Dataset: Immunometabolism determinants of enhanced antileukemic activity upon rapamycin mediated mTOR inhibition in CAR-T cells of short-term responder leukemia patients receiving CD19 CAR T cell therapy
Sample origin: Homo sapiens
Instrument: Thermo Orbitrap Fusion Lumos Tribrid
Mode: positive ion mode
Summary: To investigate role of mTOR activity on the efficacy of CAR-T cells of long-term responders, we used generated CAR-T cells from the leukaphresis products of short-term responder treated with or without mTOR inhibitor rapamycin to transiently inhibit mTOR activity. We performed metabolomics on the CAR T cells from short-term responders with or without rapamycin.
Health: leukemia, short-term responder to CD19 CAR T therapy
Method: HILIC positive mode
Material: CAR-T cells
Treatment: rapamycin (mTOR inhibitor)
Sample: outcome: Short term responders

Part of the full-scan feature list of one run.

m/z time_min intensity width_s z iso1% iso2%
218.2115 2.72 1.2e5 62 - - -
145.9792 2.73 3.8e5 62 - - -
512.4153 2.73 1.3e5 66 - - -
131.1179 2.73 1.2e5 33 - - -
811.6028 2.73 1.1e5 15 1 67 -
242.1751 2.73 1.1e5 4 - - -
759.5640 2.74 8.0e5 28 - - -
100.0757 2.74 7.3e5 5 - - -
368.4249 2.74 2.5e5 15 - - -
171.0845 2.75 4.2e5 17 - - -
277.1911 2.75 3.9e5 116 - - -
794.5671 2.75 1.4e5 7 - - -
378.2122 2.75 1.1e5 18 - - -
630.5537 2.77 1.3e5 23 - - -
468.3892 2.78 1.6e5 73 - - -
98.0965 2.78 1.3e5 5 - - -
318.1911 2.79 1.8e5 26 - - -
138.0913 2.80 6.3e5 213 - - -
156.1383 2.80 2.9e5 38 - - -
358.3680 2.81 1.6e5 10 - - -
754.5701 2.81 1.3e5 16 - - -
219.1746 2.81 1.1e5 9 - - -
785.5831 2.81 1.1e5 49 - - -
157.0761 2.82 1.3e5 19 - - -
209.1580 2.84 1.5e5 15 - - -
629.1953 2.85 1.1e5 32 - - -
373.9628 2.86 1.2e5 14 - - -
81.0447 2.87 7.5e5 7 - - -
304.3000 2.87 1.6e5 9 - - -
778.5718 2.88 2.1e5 12 - - -
193.0064 2.88 1.9e5 15 - - -
776.5573 2.88 1.6e5 16 - - -
222.1490 2.89 1.6e5 89 - - -
780.5768 2.90 2.1e5 25 - - -
753.5609 2.91 2.5e5 17 - - -
748.5265 2.91 2.2e5 13 - - -
750.5414 2.92 3.6e5 21 1 46 -
235.9131 2.92 3.3e5 25 - - -
603.5347 2.92 3.1e5 27 1 55 -
242.2844 2.92 1.3e5 6 - - -
140.0818 2.93 1.5e5 16 - - -
227.1278 2.93 1.2e5 10 - - -
100.1121 2.93 1.2e5 69 - - -
555.1757 2.93 1.1e5 9 - - -
752.5572 2.94 4.5e5 19 - - -
144.9748 2.94 2.8e5 5 - - -
102.1223 2.94 2.6e5 5 - - -
607.5572 2.94 1.5e5 16 - - -
610.1833 2.94 1.2e5 8 - - -
144.9876 2.95 3.8e5 15 - - -
271.0252 2.95 1.5e5 9 - - -
233.9935 2.95 1.3e5 10 - - -
100.0757 2.96 7.4e5 11 - - -
749.5306 2.97 1.6e5 12 - - -
579.5257 2.97 1.3e5 12 - - -
339.2893 2.98 1.5e5 16 - - -
316.3210 2.98 1.5e5 14 - - -
591.5345 2.98 1.3e5 15 - - -
221.0922 2.99 2.7e5 70 - - -
165.9829 2.99 2.1e5 38 - - -
147.0552 2.99 2.0e5 39 - - -
507.3003 2.99 1.5e5 38 - - -
577.5188 3.00 1.3e6 13 1 40 -
102.1310 3.00 6.0e5 21 - - -
724.5266 3.00 4.8e5 16 1 57 -
766.5596 3.00 2.2e5 9 1 53 -
103.1338 3.00 1.5e5 3 - - -
754.5717 3.00 1.5e5 10 1 54 -
321.3153 3.00 1.2e5 78 - - -
144.9885 3.01 3.9e5 17 - - -
396.9789 3.01 1.3e5 97 - - -
102.1214 3.03 1.7e5 8 - - -
137.0709 3.03 1.4e5 54 - - -
244.2273 3.03 1.2e5 7 - - -
117.1023 3.04 1.1e5 25 - - -
231.1240 3.05 1.3e5 13 - - -
120.0808 3.05 1.2e5 20 - - -
292.1908 3.06 1.1e5 57 - - -
152.1070 3.07 1.3e5 24 - - -
97.0760 3.08 8.1e5 22 - - -
107.0491 3.08 4.5e5 13 - - -
155.1066 3.08 1.3e5 37 - - -
100.0757 3.09 7.2e5 17 - - -
81.0447 3.09 6.9e5 10 - - -
288.2899 3.09 4.5e5 11 - - -
792.5525 3.09 2.2e5 10 1 42 -
726.5396 3.09 1.6e5 16 - - -
161.0445 3.09 1.3e5 39 - - -
397.9629 3.10 2.0e5 133 - - -
794.5672 3.10 1.7e5 16 - - -
211.1441 3.10 1.4e5 8 - - -
198.1853 3.10 1.2e5 12 - - -
247.0939 3.11 4.8e5 28 - - -
178.0711 3.12 5.1e5 44 - - -
144.9753 3.12 2.1e5 4 - - -
289.2933 3.12 1.1e5 9 - - -
769.5559 3.13 3.3e5 15 - - -
237.1123 3.13 1.2e5 18 - - -
230.0041 3.14 2.1e5 61 - - -
175.0867 3.15 1.8e5 32 - - -
97.0284 3.15 1.3e5 20 - - -
167.1067 3.15 1.2e5 186 - - -
121.9661 3.16 1.2e6 6 - - -
339.1846 3.16 2.4e5 7 - - -
250.0253 3.18 6.0e5 222 - - -
142.1227 3.18 1.9e5 51 - - -
160.0604 3.18 1.6e5 23 - - -
548.3272 3.18 1.4e5 58 - - -
203.9954 3.18 1.2e5 16 - - -
81.0447 3.20 7.7e5 9 - - -
293.1749 3.20 1.3e5 154 - - -
102.1235 3.21 2.2e5 4 - - -
151.1117 3.21 1.3e5 90 - - -
193.1223 3.22 1.4e5 57 - - -
766.5355 3.22 1.2e5 16 - - -
103.1338 3.23 1.2e5 8 - - -
144.9882 3.24 4.4e5 13 - - -
364.1422 3.24 2.0e5 129 - - -
537.5348 3.24 1.1e5 9 - - -
193.1628 3.25 4.4e5 30 - - -
836.6142 3.25 1.3e5 9 - - -
130.0862 3.26 2.6e5 36 - - -
565.5665 3.26 1.2e5 18 - - -
770.5651 3.27 1.7e5 19 - - -
181.1700 3.27 1.3e5 34 - - -
832.5842 3.27 1.3e5 4 - - -
816.7014 3.27 1.2e5 29 - - -
355.0635 3.28 5.1e5 17 1 38 -
139.0502 3.28 2.1e5 13 - - -
211.9972 3.28 1.7e5 9 - - -
834.5996 3.28 1.5e5 18 - - -
410.2386 3.28 1.1e5 5 - - -
144.9752 3.30 2.4e5 15 - - -
167.0928 3.31 1.6e5 16 - - -
136.0618 3.32 1.4e6 4 - - -
810.5992 3.32 6.3e5 18 - - -
744.5530 3.32 2.6e5 22 - - -
121.1012 3.32 2.1e5 68 - - -
293.2225 3.32 1.4e5 83 - - -
392.2280 3.32 1.3e5 17 - - -
373.0981 3.33 1.3e5 19 - - -
811.6029 3.35 3.2e5 17 - - -
210.1601 3.35 1.4e5 5 - - -
81.0447 3.35 7.3e5 7 - - -
808.5843 3.35 3.8e5 13 1 48 -
254.0180 3.35 3.0e5 211 - - -
268.9986 3.36 1.2e5 12 - - -
258.2792 3.37 4.4e5 11 1 18 -
153.1022 3.37 1.2e5 15 - - -
81.0447 3.38 7.0e5 2 - - -
148.0968 3.38 6.6e5 280 - - -
107.0491 3.38 5.2e5 77 - - -
383.1744 3.38 2.6e5 9 1 28 -
104.1344 3.39 1.3e5 25 - - -
136.0617 3.40 1.4e6 3 - - -
745.5564 3.40 1.4e5 25 - - -
94.0652 3.40 1.2e5 36 - - -
233.9150 3.41 3.5e5 46 - - -
768.5894 3.41 1.3e5 18 - - -
254.1752 3.42 1.1e5 67 - - -
136.0617 3.43 1.3e6 3 - - -
814.6301 3.43 1.6e5 13 1 50 -
346.1315 3.43 1.5e5 52 - - -
103.1340 3.43 1.3e5 3 - - -
806.5689 3.43 1.3e5 12 - - -
701.5591 3.43 1.2e5 14 - - -
810.5618 3.44 1.4e5 48 - - -
813.6180 3.44 1.2e5 22 - - -
300.2898 3.44 1.2e5 54 - - -
127.0866 3.45 5.3e5 33 - - -
783.5716 3.45 2.5e5 12 - - -
651.5345 3.45 2.0e5 39 - - -
219.0959 3.46 1.3e5 35 - - -
230.1751 3.46 1.1e5 24 - - -
103.1339 3.47 1.2e5 9 - - -
136.0618 3.48 1.3e6 6 - - -
97.0760 3.48 6.1e5 8 - - -
231.1241 3.48 1.3e5 67 - - -
782.5686 3.49 5.2e5 14 - - -
145.0760 3.49 2.7e5 31 - - -
218.0925 3.50 7.9e5 72 - - -
162.9689 3.50 1.3e5 73 - - -
272.0155 3.50 1.2e5 17 - - -
812.6139 3.51 2.7e5 19 - - -
137.0651 3.51 1.2e5 4 - - -
103.1340 3.55 1.3e5 9 - - -
445.1203 3.57 1.7e5 13 - - -
253.1912 3.58 1.1e5 20 - - -
786.5997 3.59 9.6e5 19 1 59 -
141.0659 3.59 3.0e5 40 - - -
362.3265 3.59 1.6e5 14 - - -
790.6230 3.59 1.2e5 19 - - -
130.1590 3.60 1.1e6 5 - - -
97.0760 3.60 6.5e5 13 - - -
784.5835 3.60 3.5e5 18 - - -
788.6146 3.62 8.4e5 20 1 51 -
100.0757 3.62 6.8e5 23 - - -
230.2480 3.62 2.2e5 14 - - -
655.5650 3.62 1.6e5 15 - - -
136.0617 3.63 1.3e6 5 - - -
